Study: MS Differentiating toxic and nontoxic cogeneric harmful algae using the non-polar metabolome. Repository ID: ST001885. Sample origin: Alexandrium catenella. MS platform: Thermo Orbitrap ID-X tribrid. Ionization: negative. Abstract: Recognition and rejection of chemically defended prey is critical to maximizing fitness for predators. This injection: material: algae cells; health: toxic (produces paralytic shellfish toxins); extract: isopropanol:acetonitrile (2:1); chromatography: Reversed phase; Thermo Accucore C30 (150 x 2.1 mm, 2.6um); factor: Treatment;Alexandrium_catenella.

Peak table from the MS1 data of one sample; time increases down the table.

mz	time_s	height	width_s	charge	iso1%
966.917	159	1.7e5	4	-	-
447.333	159	1.3e5	2	-	-
485.433	159	1.1e5	10	-	-
985.278	159	9.0e4	3	-	-
902.549	160	2.2e5	4	-	-
915.494	160	1.6e5	3	-	-
721.420	160	2.3e5	3	1	50
999.544	160	1.8e5	5	-	-
345.076	160	1.6e5	2	-	-
992.488	160	9.6e4	4	-	-
755.475	160	9.5e4	7	-	-
967.908	160	9.3e4	3	-	-
980.547	161	4.3e5	4	-	-
813.480	161	3.6e5	3	1	54
667.479	161	1.8e5	6	1	52
597.391	161	1.8e5	6	1	49
929.511	161	1.5e5	7	-	-
231.932	161	1.4e5	7	-	-
987.532	161	9.7e4	3	-	-
168.836	162	1.9e5	4	-	-
683.474	162	1.3e5	4	-	-
868.497	162	1.1e5	3	-	-
770.542	162	1.0e5	5	-	-
936.607	162	9.1e4	7	-	-
838.605	162	4.8e5	3	1	67
409.311	162	3.6e5	3	-	-
170.833	162	2.6e5	3	-	-
410.315	162	1.7e5	3	-	-
172.830	162	1.3e5	4	-	-
1262.914	162	1.3e5	4	-	-
1017.472	163	3.8e5	4	1	56
735.448	163	3.2e5	3	-	-
719.453	163	1.3e5	8	-	-
503.390	163	1.3e5	3	-	-
823.533	163	1.2e5	3	-	-
281.249	163	1.2e5	4	-	-
670.461	163	1.0e5	3	-	-
836.532	163	4.4e5	3	1	64
465.305	163	4.3e5	4	1	34
1303.670	163	3.2e5	3	1	64
922.569	163	3.0e5	3	1	83
998.540	163	2.5e5	7	-	-
837.549	163	2.4e5	3	1	56
792.527	163	2.3e5	2	1	49
431.299	163	2.2e5	3	-	-
479.338	163	2.0e5	3	-	-
736.405	163	1.9e5	3	-	-
676.464	163	1.7e5	3	-	-
626.445	163	1.6e5	4	-	-
643.396	163	1.6e5	3	-	-
769.466	163	1.5e5	6	-	-
827.424	163	1.3e5	2	-	-
481.354	164	5.5e5	3	-	-
836.509	164	5.3e5	3	1	65
341.269	164	5.0e5	3	-	-
159.975	164	5.0e5	3	-	-
780.521	164	4.4e5	2	-	-
649.408	164	3.9e5	2	-	-
457.298	164	3.8e5	2	-	-
858.574	164	3.8e5	3	1	43
381.174	164	3.7e5	2	-	-
809.449	164	3.7e5	3	-	-
623.393	164	3.6e5	3	1	47
839.519	164	2.5e5	2	1	57
774.574	164	2.5e5	3	-	-
727.418	164	2.2e5	4	-	-
908.647	164	1.9e5	3	-	-
156.981	164	1.8e5	3	-	-
1166.621	164	1.8e5	3	-	-
913.601	164	1.8e5	2	-	-
627.401	164	1.7e5	3	-	-
905.531	164	1.7e5	3	-	-
685.407	164	1.5e5	3	-	-
913.508	164	1.3e5	3	-	-
509.369	164	1.2e5	12	-	-
774.516	164	1.0e5	3	-	-
667.396	164	1.0e5	4	-	-
637.385	164	5.0e5	4	1	39
1741.998	164	4.4e5	3	1	99
738.457	164	2.8e5	3	1	48
1212.916	164	2.7e5	6	-	-
729.433	164	2.4e5	3	1	70
668.510	164	2.2e5	3	-	-
293.176	164	2.0e5	6	-	-
732.434	164	1.9e5	2	-	-
776.424	164	1.9e5	4	-	-
854.564	164	1.0e5	4	-	-
441.278	164	1.0e5	3	-	-
635.416	164	9.5e4	3	-	-
1023.224	165	3.1e5	2	-	-
766.455	165	2.2e5	3	-	-
681.412	165	1.4e5	2	-	-
785.452	165	3.5e5	5	-	-
1070.540	165	1.5e5	5	-	-
173.436	166	4.5e5	4	-	-
798.910	166	1.7e5	4	-	-
1567.902	166	1.6e5	3	-	-
843.548	166	1.3e5	3	-	-
173.435	167	4.3e5	6	-	-
509.277	167	3.3e5	3	-	-
